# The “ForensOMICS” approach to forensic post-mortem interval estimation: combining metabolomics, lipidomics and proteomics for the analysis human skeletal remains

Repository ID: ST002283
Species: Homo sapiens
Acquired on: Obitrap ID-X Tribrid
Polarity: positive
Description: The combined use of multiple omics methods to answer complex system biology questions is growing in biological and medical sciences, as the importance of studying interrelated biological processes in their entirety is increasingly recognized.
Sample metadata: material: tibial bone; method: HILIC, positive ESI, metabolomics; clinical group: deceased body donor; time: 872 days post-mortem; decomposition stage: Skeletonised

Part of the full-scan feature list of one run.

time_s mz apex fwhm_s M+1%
758 141.9581 6.0e4 2 -
758 487.9190 4.6e4 6 -
758 601.8507 4.2e4 7 -
758 716.8441 4.1e4 6 -
760 142.9381 1.6e5 24 -
761 218.9740 9.1e4 27 -
763 141.9581 1.1e5 2 -
763 182.9846 5.6e4 3 -
766 297.8964 6.7e4 23 -
766 287.8600 4.1e4 15 -
767 164.9200 7.9e4 17 -
773 328.2319 6.6e4 10 -
773 813.5695 5.9e4 2 -
773 226.8902 4.6e4 13 -
773 563.4011 4.2e4 2 -
774 128.0188 2.0e5 3 -
776 141.9581 1.6e5 2 -
776 182.9845 6.6e4 2 -
776 151.0348 4.9e5 4 12
777 128.0188 3.6e5 3 3
778 151.0348 4.9e5 8 4
778 110.0083 3.2e5 10 4
778 118.0858 2.1e5 4 -
778 202.9965 1.1e5 10 11
778 173.4605 5.7e4 2 -
778 129.0196 5.5e4 11 -
778 266.9265 5.2e4 10 -
778 239.9658 5.1e4 13 -
778 169.0453 4.5e4 8 -
778 111.0091 4.1e4 8 -
783 570.7105 1.2e5 2 -
783 492.8150 1.0e5 2 -
783 587.7369 8.7e4 3 -
783 512.8203 7.4e4 3 -
784 494.8103 4.6e5 2 16
784 471.7942 3.2e5 2 11
784 139.9874 3.0e5 2 -
784 140.9952 2.2e5 2 -
784 186.9804 2.1e5 2 -
784 143.9585 2.0e5 2 -
784 161.9690 1.8e5 2 -
784 306.8910 1.7e5 2 -
784 303.8827 1.6e5 2 -
784 141.9829 1.3e5 2 -
784 489.8049 1.1e5 2 -
784 453.7839 1.0e5 2 -
784 145.9539 9.4e4 2 -
784 142.9907 9.3e4 2 -
784 470.8101 9.3e4 2 -
784 163.9645 8.1e4 4 -
784 469.7989 5.4e4 2 -
784 392.8145 4.7e4 2 -
784 293.8972 4.7e4 5 -
784 236.9466 4.4e4 4 -
784 272.9416 4.3e4 13 -
784 140.9612 4.2e4 2 -
784 275.8870 4.1e4 6 -
784 116.9715 4.0e4 2 -
787 141.9581 2.4e5 2 -
787 182.9845 9.9e4 2 -
787 113.9633 5.1e4 5 -
789 118.0858 2.9e5 21 -
789 401.2611 4.6e4 12 46
792 130.1586 2.8e5 46 -
792 141.9581 2.3e5 2 -
792 124.0864 1.6e5 3 -
792 182.9845 8.1e4 2 -
792 113.9632 5.0e4 2 -
797 124.0865 1.3e5 2 -
801 124.0865 8.9e4 2 -
803 118.0858 2.2e5 5 -
804 161.9690 4.3e4 4 -
805 141.9581 2.0e5 4 -
805 182.9845 7.7e4 5 -
805 303.8827 5.4e4 9 -
806 124.0865 2.0e5 2 -
813 118.0858 2.2e5 15 -
813 226.8902 5.5e4 26 -
815 204.9083 4.3e4 12 -
816 288.9207 7.5e4 14 -
820 307.9049 7.5e4 37 -
820 300.9145 5.3e4 28 -
820 173.4596 4.5e4 4 -
821 282.9040 3.8e5 48 -
821 418.8184 4.9e4 5 -
821 325.9155 4.2e4 39 -
822 124.0865 8.3e4 3 -
822 126.9891 1.4e5 7 -
823 129.9808 6.9e4 20 -
823 293.8971 7.8e4 20 -
823 275.8867 6.0e4 12 -
823 316.9130 5.9e4 8 -
823 303.8827 4.7e4 2 -
823 494.8099 4.4e4 3 -
824 344.8746 2.7e5 16 -
824 474.8319 2.5e5 13 -
824 412.8620 1.8e5 27 -
824 385.9014 1.4e5 14 -
824 604.7892 1.0e5 13 -
824 461.8019 5.7e4 10 -
824 734.7467 4.5e4 11 -
824 672.7764 4.4e4 17 -
825 362.8852 2.0e5 17 -
825 273.9537 8.2e4 18 -
825 144.9915 6.2e4 29 -
825 185.0227 4.3e4 18 -
825 610.7461 4.2e4 14 -
825 118.0858 1.6e5 6 -
825 129.9786 1.1e5 23 -
825 112.9780 6.8e4 25 -
826 232.9274 5.1e5 21 4
826 542.8190 1.0e5 21 -
826 250.9378 7.8e4 18 -
826 318.8751 4.8e4 21 -
827 102.9699 9.6e4 27 -
827 162.0069 7.1e4 28 -
827 516.8197 5.7e4 25 -
827 239.9657 4.6e4 35 -
827 391.8579 4.5e4 23 -
829 168.0156 6.4e4 26 -
829 448.8330 7.1e4 17 -
830 124.0866 1.7e5 5 -
834 130.1586 3.4e5 7 -
834 118.0858 2.6e5 10 -
834 520.3309 1.7e5 2 -
834 126.9891 1.7e5 5 -
834 703.5048 1.5e5 2 -
834 681.4907 1.4e5 2 80
834 747.5307 1.3e5 2 -
834 608.3829 1.1e5 2 33
834 637.9674 1.0e5 2 55
834 593.9416 9.8e4 2 -
834 726.0194 9.0e4 2 -
834 328.2318 8.9e4 2 -
834 372.2587 8.5e4 3 -
834 284.2057 8.4e4 3 -
834 711.5025 8.1e4 3 -
834 652.4091 7.8e4 2 25
834 480.8490 7.3e4 32 -
834 386.8632 7.2e4 36 -
834 623.4499 7.1e4 2 -
834 667.4766 6.7e4 2 31
834 579.4238 6.6e4 5 -
834 240.1796 6.5e4 2 -
834 505.3878 6.4e4 2 -
834 689.4892 6.2e4 2 -
834 792.0573 6.0e4 3 -
834 733.5149 6.0e4 2 -
834 740.4611 5.8e4 3 -
834 416.2848 5.4e4 3 -
834 477.3085 5.0e4 2 -
834 813.5697 5.0e4 5 122
834 770.0456 5.0e4 2 -
834 660.4818 4.9e4 3 -
834 179.0346 4.8e4 5 -
834 491.3723 4.8e4 2 -
834 326.3769 4.7e4 4 -
834 460.3103 4.6e4 3 -
834 835.5821 4.5e4 4 80
834 687.4299 4.4e4 5 -
834 178.1220 4.3e4 2 -
834 621.3904 4.0e4 3 -
834 389.2568 4.0e4 2 -
834 522.9990 3.9e4 3 -
839 113.9632 4.5e4 5 -
848 118.0858 1.9e5 13 -
848 725.5182 8.1e4 4 -
848 571.4271 7.5e4 4 -
848 704.0067 6.5e4 4 60
848 645.4634 5.9e4 4 -
848 667.4764 5.8e4 3 94
848 748.0325 5.5e4 5 -
848 557.4113 5.5e4 4 -
848 527.4010 5.1e4 4 -
848 711.5028 4.7e4 2 24
848 689.4893 4.7e4 5 -
848 477.3086 4.6e4 2 -
848 173.4613 4.4e4 2 -
848 372.2587 4.3e4 6 -
852 124.0866 1.8e5 5 7
852 127.0578 9.7e4 4 -
857 124.0865 3.0e5 2 -
863 124.0865 2.4e5 2 -
871 165.9823 4.9e4 7 -
873 124.0865 4.1e5 2 7
873 770.0453 5.0e4 2 -
875 494.8107 5.4e4 2 -
875 303.8827 5.3e4 6 -
875 471.7948 4.3e4 3 -
877 118.0858 2.0e5 24 -
877 637.9674 7.6e4 3 59
877 593.9417 6.5e4 3 -
877 372.2587 5.8e4 12 -
877 769.5435 4.8e4 3 -
877 284.2058 4.8e4 3 -
877 652.4091 4.7e4 3 28
877 725.5181 8.9e4 3 -
877 659.9808 8.2e4 3 -
877 328.2319 4.3e4 14 -
878 173.4605 4.9e4 2 -
878 127.0578 9.7e4 21 -
881 703.5051 8.0e4 10 -
883 118.0858 1.6e5 3 -
885 124.0865 2.7e5 3 -
889 124.0866 2.6e5 3 -
889 118.0858 1.9e5 11 -
895 124.0865 3.4e5 2 -
895 594.4427 4.0e4 4 -
